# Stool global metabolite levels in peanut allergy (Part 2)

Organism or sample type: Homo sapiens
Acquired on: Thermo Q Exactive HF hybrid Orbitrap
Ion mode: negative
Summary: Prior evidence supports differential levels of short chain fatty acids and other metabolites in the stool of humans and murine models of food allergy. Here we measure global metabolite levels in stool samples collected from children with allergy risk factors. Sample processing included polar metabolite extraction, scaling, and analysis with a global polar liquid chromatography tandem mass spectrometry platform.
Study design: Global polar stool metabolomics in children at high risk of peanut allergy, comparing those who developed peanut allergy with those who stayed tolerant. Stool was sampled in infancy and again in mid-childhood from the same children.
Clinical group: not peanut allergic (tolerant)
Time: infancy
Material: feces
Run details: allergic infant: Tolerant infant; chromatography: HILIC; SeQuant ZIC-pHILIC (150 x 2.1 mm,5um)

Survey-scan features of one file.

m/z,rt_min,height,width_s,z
499.1305,8.91,4.4e4,11,-
111.0192,8.91,4.3e4,29,-
145.0613,8.91,3.2e4,14,-
85.0284,8.91,2.9e4,51,-
255.1235,8.94,6.5e4,15,-
290.0882,8.94,4.6e4,15,-
313.0929,8.94,3.2e4,30,-
384.1518,8.94,2.8e4,22,-
96.9764,8.96,4.9e4,23,-
184.9671,8.96,4.0e4,58,-
127.0572,8.96,3.3e4,7,-
273.1344,8.98,1.4e5,16,1
661.1836,8.98,1.2e5,42,-
217.1078,8.98,9.1e4,16,1
249.1318,8.98,6.1e4,11,-
123.9012,8.98,6.1e4,13,-
179.0345,8.98,5.2e4,19,-
102.0550,8.98,4.8e4,16,-
313.0787,8.98,4.1e4,15,-
150.0553,8.98,3.1e4,31,-
226.0566,8.98,3.0e4,8,-
93.0178,8.98,2.9e4,10,-
569.1361,9.01,5.4e4,24,1
171.1022,9.01,3.9e4,17,-
382.1365,9.01,3.4e4,19,-
360.1777,9.01,3.3e4,24,-
184.0610,9.01,3.1e4,21,-
114.0551,9.01,3.0e4,32,-
136.0627,9.03,3.2e4,12,-
165.0293,9.03,2.9e4,25,-
286.0392,9.05,1.3e5,23,-
175.0607,9.05,1.1e5,17,-
611.1050,9.05,1.1e5,23,1
204.0873,9.05,8.6e4,14,-
305.0485,9.05,7.3e4,17,-
204.0298,9.05,7.0e4,32,-
111.0191,9.05,6.5e4,22,-
143.0343,9.05,5.1e4,33,-
143.0708,9.05,4.5e4,30,-
135.0444,9.05,4.0e4,34,-
286.1885,9.05,3.9e4,21,-
114.9353,9.05,2.8e4,25,-
220.0281,9.08,1.6e5,16,1
211.0531,9.08,1.4e5,21,2
95.9791,9.08,9.2e4,145,-
159.0292,9.08,8.0e4,16,-
587.4069,9.08,5.8e4,14,1
215.0920,9.08,5.5e4,18,-
103.9979,9.08,5.3e4,33,-
90.0266,9.08,5.0e4,48,-
116.0931,9.08,5.0e4,14,-
595.1325,9.08,4.8e4,14,-
284.0641,9.08,4.8e4,15,2
165.0188,9.08,3.1e4,34,-
211.0605,9.08,3.1e4,14,-
631.1106,9.08,3.0e4,17,-
214.0718,9.08,2.9e4,17,-
151.0256,9.08,2.9e4,9,-
324.1013,9.08,2.8e4,10,-
220.1784,9.10,1.9e5,48,1
117.0182,9.10,6.3e4,7,-
314.0539,9.10,4.4e4,11,-
115.0393,9.10,4.0e4,25,-
117.0548,9.10,3.6e4,36,-
213.0765,9.10,3.4e4,14,-
151.0394,9.13,6.4e4,81,-
260.1333,9.13,5.0e4,26,-
226.0401,9.13,3.9e4,16,-
129.0913,9.13,3.9e4,35,-
662.1865,9.13,3.8e4,35,1
159.0656,9.13,3.5e4,14,-
164.0711,9.13,3.3e4,64,-
80.9641,9.13,3.0e4,11,-
149.0114,9.16,7.4e4,12,-
292.9781,9.16,6.4e4,13,2
116.0478,9.16,5.2e4,9,-
96.9763,9.16,4.6e4,16,-
226.9603,9.16,4.4e4,18,-
98.0236,9.16,4.0e4,59,-
293.1138,9.16,3.7e4,20,-
129.0603,9.16,3.4e4,11,-
586.8831,9.16,3.1e4,16,-
98.9659,9.16,2.9e4,18,-
238.0404,9.18,8.3e4,29,-
129.0549,9.18,5.0e4,19,-
293.1582,9.18,4.2e4,15,-
244.0936,9.18,3.7e4,14,-
105.9349,9.18,2.9e4,12,-
222.0404,9.20,1.6e5,15,-
215.1398,9.20,1.0e5,13,1
219.0508,9.20,6.3e4,17,-
586.8930,9.20,5.4e4,18,2
123.9013,9.20,5.3e4,11,-
448.1130,9.20,4.6e4,20,-
299.0984,9.20,4.6e4,10,-
143.0707,9.20,4.4e4,25,-
116.0937,9.20,4.0e4,11,-
93.0179,9.20,3.7e4,20,-
238.0580,9.20,3.2e4,15,-
262.0390,9.20,3.1e4,16,-
